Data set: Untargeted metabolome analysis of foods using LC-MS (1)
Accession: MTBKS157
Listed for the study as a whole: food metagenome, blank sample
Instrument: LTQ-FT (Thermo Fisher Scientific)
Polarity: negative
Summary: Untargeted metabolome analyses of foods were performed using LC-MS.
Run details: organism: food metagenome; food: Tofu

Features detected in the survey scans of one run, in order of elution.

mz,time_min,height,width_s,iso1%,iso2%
652.303,53.90,4.7e4,18,61,-
693.278,53.90,2.0e4,15,33,-
657.219,53.94,2.1e4,16,35,-
973.505,53.99,9.6e4,18,46,17
1305.616,53.99,9.0e4,18,69,-
1009.481,53.99,2.3e4,16,49,24
1059.506,53.99,1.8e4,18,61,-
1333.609,54.03,9.7e4,15,66,31
489.271,54.07,2.6e4,20,21,-
1287.608,54.11,2.1e4,18,65,29
1281.617,54.11,1.7e4,18,73,27
615.247,54.15,4.7e4,18,29,-
597.236,54.15,4.1e4,18,29,-
567.267,54.20,2.4e4,15,-,-
927.498,54.20,1.6e4,18,45,-
1089.516,54.28,5.4e4,15,54,18
1058.534,54.28,2.0e4,12,112,-
971.490,54.28,1.8e4,15,46,-
993.486,54.32,5.8e4,14,49,26
1423.645,54.36,3.2e4,22,68,31
1247.573,54.36,2.1e4,26,59,-
645.257,54.40,6.3e4,16,29,-
1133.543,54.40,2.6e4,16,49,-
1073.537,54.40,1.8e4,11,-,-
1249.588,54.47,3.4e4,16,65,-
1174.563,54.47,1.8e4,21,124,-
685.142,54.51,1.6e4,36,-,-
547.220,54.55,3.1e4,14,27,-
737.304,54.59,2.9e4,20,30,-
635.271,54.59,1.9e4,16,65,-
489.271,54.59,1.6e4,16,-,-
1189.515,54.63,6.3e4,16,45,20
1212.569,54.63,5.4e4,14,131,-
1189.491,54.63,2.7e4,25,-,-
1290.592,54.63,2.3e4,14,144,-
612.268,54.63,2.0e4,20,81,-
1073.559,54.67,6.6e4,16,57,15
1109.535,54.67,4.5e4,16,52,36
913.448,54.67,3.2e4,18,42,14
1074.062,54.67,2.3e4,10,164,-
